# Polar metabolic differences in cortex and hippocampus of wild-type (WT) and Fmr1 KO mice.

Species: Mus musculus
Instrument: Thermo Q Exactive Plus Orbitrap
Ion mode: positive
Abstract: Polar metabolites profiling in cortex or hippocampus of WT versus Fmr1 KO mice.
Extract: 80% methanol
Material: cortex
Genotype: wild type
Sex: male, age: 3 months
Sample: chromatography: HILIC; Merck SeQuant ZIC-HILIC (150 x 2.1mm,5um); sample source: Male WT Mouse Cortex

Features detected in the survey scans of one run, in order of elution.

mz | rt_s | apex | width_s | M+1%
293.098 | 584 | 8.7e4 | 23 | -
285.121 | 586 | 4.2e5 | 32 | -
146.980 | 586 | 3.9e5 | 16 | -
459.902 | 586 | 3.7e5 | 12 | -
256.928 | 586 | 2.7e5 | 22 | -
203.007 | 586 | 1.5e5 | 26 | -
103.956 | 586 | 1.3e5 | 14 | -
248.088 | 586 | 1.3e5 | 23 | -
259.957 | 586 | 6.7e4 | 9 | -
176.962 | 587 | 6.5e5 | 23 | -
268.103 | 587 | 2.6e5 | 23 | -
481.884 | 587 | 8.5e4 | 7 | -
105.954 | 587 | 7.6e4 | 7 | -
111.056 | 588 | 5.5e4 | 7 | -
416.860 | 590 | 5.3e5 | 13 | -
158.951 | 590 | 9.3e4 | 16 | -
438.842 | 591 | 1.5e5 | 10 | -
708.358 | 591 | 1.4e5 | 36 | -
109.029 | 591 | 9.1e4 | 12 | -
112.051 | 593 | 6.1e5 | 26 | -
216.087 | 593 | 3.8e5 | 20 | -
335.073 | 593 | 3.1e5 | 17 | -
336.894 | 593 | 2.8e5 | 20 | -
243.026 | 593 | 1.4e5 | 29 | -
219.098 | 593 | 9.6e4 | 14 | -
152.071 | 593 | 8.4e4 | 12 | -
177.958 | 593 | 7.6e4 | 20 | -
306.095 | 594 | 9.5e4 | 14 | -
134.027 | 594 | 7.4e4 | 10 | -
884.580 | 596 | 1.3e5 | 6 | -
100.076 | 596 | 1.1e5 | 53 | -
90.055 | 597 | 4.0e5 | 7 | -
710.507 | 597 | 3.6e5 | 16 | -
702.629 | 597 | 2.1e5 | 10 | -
346.041 | 599 | 1.2e5 | 11 | -
190.107 | 600 | 1.8e5 | 123 | -
329.074 | 600 | 1.7e5 | 23 | -
827.754 | 601 | 2.3e5 | 11 | -
219.005 | 601 | 1.1e5 | 11 | -
104.100 | 603 | 3.1e5 | 19 | -
988.648 | 603 | 1.9e5 | 14 | -
529.970 | 603 | 1.6e5 | 21 | -
710.363 | 604 | 6.1e5 | 46 | -
621.068 | 604 | 2.8e5 | 40 | -
621.944 | 604 | 2.5e5 | 34 | -
176.037 | 604 | 1.9e5 | 16 | -
908.750 | 604 | 1.5e5 | 13 | -
198.097 | 604 | 1.3e5 | 13 | -
104.095 | 606 | 5.3e5 | 6 | -
104.118 | 606 | 5.0e5 | 6 | -
709.647 | 606 | 4.4e5 | 21 | -
828.088 | 606 | 4.0e5 | 43 | -
484.116 | 606 | 3.7e5 | 20 | -
191.066 | 606 | 2.4e5 | 19 | -
244.066 | 606 | 1.5e5 | 14 | -
214.099 | 606 | 9.4e4 | 61 | -
214.091 | 607 | 5.3e5 | 135 | -
422.036 | 607 | 4.4e5 | 19 | -
562.154 | 607 | 2.8e5 | 17 | -
654.060 | 607 | 1.6e5 | 23 | -
827.920 | 608 | 3.7e5 | 36 | 89
122.081 | 608 | 2.9e5 | 124 | -
104.102 | 611 | 3.9e5 | 20 | -
621.819 | 611 | 3.6e5 | 11 | -
104.073 | 611 | 2.7e5 | 20 | -
584.088 | 611 | 2.6e5 | 20 | -
828.589 | 611 | 2.2e5 | 34 | -
372.544 | 611 | 1.2e5 | 14 | -
828.255 | 613 | 4.4e5 | 39 | -
736.038 | 613 | 3.4e5 | 20 | -
228.232 | 613 | 1.7e5 | 166 | -
446.116 | 613 | 1.3e5 | 7 | -
122.071 | 614 | 1.5e5 | 35 | -
135.030 | 614 | 1.3e5 | 14 | -
234.077 | 614 | 9.1e4 | 9 | -
744.082 | 616 | 3.3e5 | 19 | -
104.115 | 616 | 2.5e5 | 26 | -
205.118 | 616 | 1.8e5 | 14 | -
346.125 | 616 | 1.2e5 | 10 | -
475.203 | 616 | 9.2e4 | 16 | -
182.084 | 616 | 7.8e4 | 11 | -
621.569 | 617 | 6.6e5 | 21 | -
668.155 | 617 | 2.2e5 | 17 | -
706.078 | 617 | 1.4e5 | 10 | -
237.164 | 617 | 1.3e5 | 166 | -
727.122 | 619 | 4.6e5 | 14 | 27
280.162 | 619 | 9.9e4 | 70 | -
284.053 | 619 | 9.2e4 | 20 | -
386.047 | 620 | 5.5e5 | 20 | -
427.095 | 620 | 3.2e5 | 20 | -
988.586 | 620 | 1.7e5 | 20 | -
239.149 | 620 | 1.2e5 | 80 | -
265.112 | 621 | 2.9e5 | 37 | -
618.073 | 621 | 1.7e5 | 23 | -
136.039 | 621 | 1.3e5 | 12 | -
132.089 | 621 | 9.5e4 | 67 | -
158.045 | 623 | 4.2e5 | 24 | -
269.077 | 623 | 3.4e5 | 20 | -
442.042 | 623 | 1.8e5 | 19 | -
344.057 | 623 | 1.4e5 | 24 | -
176.147 | 623 | 1.1e5 | 14 | -
243.074 | 624 | 3.6e5 | 20 | -
408.161 | 624 | 2.9e5 | 27 | -
581.193 | 624 | 1.1e5 | 10 | -
171.138 | 624 | 8.0e4 | 60 | -
128.071 | 626 | 1.2e5 | 61 | -
305.083 | 626 | 1.2e5 | 7 | -
95.061 | 626 | 1.2e5 | 45 | -
206.152 | 626 | 9.0e4 | 13 | -
375.114 | 626 | 8.3e4 | 9 | -
241.082 | 627 | 2.7e5 | 19 | -
107.049 | 627 | 1.2e5 | 83 | -
537.099 | 627 | 1.2e5 | 17 | -
305.116 | 627 | 1.1e5 | 12 | -
150.027 | 627 | 9.6e4 | 76 | -
118.065 | 627 | 9.0e4 | 67 | -
404.202 | 627 | 8.9e4 | 17 | -
140.995 | 627 | 8.5e4 | 10 | -
263.087 | 629 | 4.0e5 | 25 | -
187.000 | 629 | 1.4e5 | 23 | -
184.181 | 629 | 1.1e5 | 51 | -
934.054 | 629 | 9.7e4 | 9 | -
404.025 | 629 | 9.5e4 | 10 | -
299.085 | 630 | 1.4e5 | 13 | -
388.342 | 630 | 1.2e5 | 167 | -
428.275 | 631 | 7.2e4 | 36 | -
339.264 | 631 | 6.3e4 | 9 | -
243.026 | 633 | 1.5e5 | 17 | -
179.126 | 633 | 7.4e4 | 35 | -
336.140 | 634 | 1.5e5 | 16 | -
203.007 | 634 | 8.9e4 | 48 | -
283.019 | 636 | 2.4e5 | 28 | -
262.139 | 636 | 1.2e5 | 17 | -
306.094 | 636 | 1.0e5 | 12 | -
667.083 | 636 | 1.0e5 | 23 | -
262.040 | 636 | 8.2e4 | 13 | -
125.071 | 636 | 7.6e4 | 38 | -
284.961 | 636 | 7.5e4 | 41 | -
291.082 | 637 | 1.7e5 | 16 | -
290.146 | 637 | 1.2e5 | 15 | -
96.045 | 637 | 8.1e4 | 64 | -
279.093 | 640 | 1.3e5 | 15 | -
134.118 | 642 | 3.5e5 | 26 | -
89.079 | 642 | 1.8e5 | 167 | -
377.001 | 642 | 1.2e5 | 22 | -
137.046 | 642 | 1.1e5 | 39 | -
129.139 | 642 | 9.7e4 | 38 | -
286.958 | 642 | 7.2e4 | 35 | -
171.100 | 642 | 7.0e4 | 28 | -
90.092 | 643 | 2.2e5 | 152 | -
102.092 | 643 | 1.5e5 | 80 | -
183.186 | 643 | 1.5e5 | 29 | -
212.085 | 643 | 7.1e4 | 38 | -
301.152 | 645 | 1.3e5 | 17 | -
689.122 | 646 | 1.2e5 | 12 | -
102.128 | 647 | 1.2e5 | 54 | -
112.112 | 647 | 9.5e4 | 60 | -
416.373 | 650 | 3.8e5 | 149 | -
308.082 | 650 | 2.8e5 | 17 | 34
484.117 | 650 | 2.0e5 | 19 | -
669.079 | 650 | 1.5e5 | 17 | -
158.165 | 650 | 8.9e4 | 16 | -
213.094 | 650 | 5.7e4 | 9 | -
238.038 | 652 | 3.1e5 | 17 | -
651.115 | 652 | 1.2e5 | 16 | -
355.074 | 652 | 8.9e4 | 12 | -
124.087 | 652 | 8.1e4 | 47 | -
126.022 | 653 | 9.0e4 | 44 | -
118.123 | 653 | 6.8e4 | 31 | -
215.154 | 655 | 6.0e5 | 6 | -
114.111 | 655 | 1.7e5 | 137 | -
76.076 | 655 | 1.2e5 | 20 | -
120.102 | 655 | 9.6e4 | 39 | -
116.107 | 655 | 8.9e4 | 41 | -
212.087 | 655 | 8.0e4 | 10 | -
324.217 | 655 | 8.0e4 | 42 | -
339.264 | 655 | 7.7e4 | 16 | -
250.051 | 655 | 7.6e4 | 19 | -
241.154 | 655 | 7.2e4 | 34 | -
166.086 | 655 | 6.1e4 | 16 | -
105.074 | 655 | 5.6e4 | 17 | -
277.199 | 655 | 5.5e4 | 10 | -
621.067 | 656 | 1.2e5 | 10 | -
590.089 | 656 | 8.6e4 | 13 | -
161.096 | 656 | 5.9e4 | 12 | -
375.223 | 658 | 2.2e5 | 17 | -
884.415 | 658 | 6.8e4 | 15 | -
205.155 | 658 | 6.7e4 | 22 | -
245.077 | 659 | 3.6e5 | 17 | -
188.116 | 659 | 2.8e5 | 16 | -
284.197 | 659 | 1.8e5 | 74 | -
101.060 | 659 | 7.7e4 | 65 | -
308.020 | 659 | 6.8e4 | 12 | -
111.044 | 659 | 6.3e4 | 32 | -
298.187 | 661 | 3.8e5 | 22 | -
103.087 | 661 | 1.8e5 | 25 | -
417.377 | 661 | 9.7e4 | 74 | -
249.072 | 662 | 2.8e5 | 19 | -
127.039 | 662 | 5.6e4 | 15 | -
466.014 | 664 | 2.9e5 | 20 | -
